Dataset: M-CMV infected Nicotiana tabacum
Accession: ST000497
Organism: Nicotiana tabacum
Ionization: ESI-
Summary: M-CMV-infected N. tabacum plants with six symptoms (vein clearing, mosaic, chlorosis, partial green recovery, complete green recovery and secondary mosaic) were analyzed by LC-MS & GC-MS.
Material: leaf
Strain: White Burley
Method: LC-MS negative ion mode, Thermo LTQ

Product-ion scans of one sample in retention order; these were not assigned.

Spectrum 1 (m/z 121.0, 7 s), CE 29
60.7;182,77.8;116,91.6;202,92.9;734,100.8;113,102.8;332,120.8;10000

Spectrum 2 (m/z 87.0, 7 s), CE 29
85.9;869,86.8;10000

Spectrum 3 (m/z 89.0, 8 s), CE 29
88.1;1088,88.8;10000

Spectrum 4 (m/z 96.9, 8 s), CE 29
52.6;363,96.7;10000

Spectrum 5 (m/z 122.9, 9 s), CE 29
58.9;283,59.9;131,78.9;655,80.9;149,92.9;105,93.6;350,103.9;1112,105.1;329,123.0;10000

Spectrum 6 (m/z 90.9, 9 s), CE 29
89.1;220,90.8;10000

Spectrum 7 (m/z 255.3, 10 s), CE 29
134.8;470,141.0;522,149.2;369,182.8;324,195.2;427,196.2;870,227.1;1046,234.9;462,235.9;608,237.0;5713,239.2;562,241.9;485,246.0;1531,255.2;10000

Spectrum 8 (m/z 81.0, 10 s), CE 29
80.7;10000

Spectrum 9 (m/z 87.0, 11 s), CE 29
86.7;10000

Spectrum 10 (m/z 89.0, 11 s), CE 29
88.0;751,88.8;10000

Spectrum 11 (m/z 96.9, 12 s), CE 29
52.8;339,96.8;10000

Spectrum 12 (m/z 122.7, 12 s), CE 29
58.8;466,59.8;696,77.7;498,93.7;1351,104.8;470,123.0;10000

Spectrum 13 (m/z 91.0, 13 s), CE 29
88.9;149,90.8;10000

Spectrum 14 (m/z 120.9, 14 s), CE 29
60.8;168,76.9;78,88.0;31,91.7;198,92.8;837,100.8;123,102.7;286,120.8;10000

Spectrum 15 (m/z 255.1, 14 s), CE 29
97.2;706,137.9;873,183.2;673,193.2;1230,195.2;493,211.3;806,219.1;466,223.1;831,227.3;2018,234.3;1725,237.1;4949,241.1;1082,245.1;1108,255.1;10000

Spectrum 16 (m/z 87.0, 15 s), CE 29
85.9;754,86.8;10000

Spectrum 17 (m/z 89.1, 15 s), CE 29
70.9;16,74.9;2,88.7;10000

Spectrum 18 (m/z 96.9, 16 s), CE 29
52.7;328,96.7;10000

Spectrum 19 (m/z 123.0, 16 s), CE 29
59.6;509,61.8;460,78.1;231,79.7;411,94.0;80,95.0;256,103.8;200,104.8;493,105.9;199,107.8;375,122.8;10000

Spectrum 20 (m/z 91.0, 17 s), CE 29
60.9;12,88.8;117,90.7;10000

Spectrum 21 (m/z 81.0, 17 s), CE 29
80.8;10000

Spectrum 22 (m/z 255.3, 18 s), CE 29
171.1;482,181.3;589,200.8;840,207.1;339,209.1;482,210.2;312,211.3;670,212.4;809,226.6;581,233.9;381,235.1;545,237.1;6108,238.6;1011,255.1;10000

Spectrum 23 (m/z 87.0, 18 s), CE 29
85.8;605,86.7;10000

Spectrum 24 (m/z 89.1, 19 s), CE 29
70.9;8,88.8;10000

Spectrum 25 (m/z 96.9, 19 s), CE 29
52.7;338,96.7;10000

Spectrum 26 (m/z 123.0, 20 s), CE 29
59.7;1157,61.0;111,61.8;898,77.8;630,93.8;595,95.9;148,102.0;147,103.9;68,104.9;1620,105.9;190,122.9;10000

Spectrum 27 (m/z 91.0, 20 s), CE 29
71.9;15,73.0;17,89.1;139,90.7;10000

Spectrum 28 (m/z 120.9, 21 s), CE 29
60.8;147,91.8;332,92.9;1203,100.9;152,102.8;324,120.8;10000

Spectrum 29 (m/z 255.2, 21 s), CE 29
96.7;262,140.9;206,182.0;477,193.2;811,208.9;355,222.1;246,226.2;1030,228.1;863,237.1;4407,238.0;734,239.2;333,241.3;558,245.1;753,255.2;10000

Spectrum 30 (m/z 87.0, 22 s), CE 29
86.7;10000
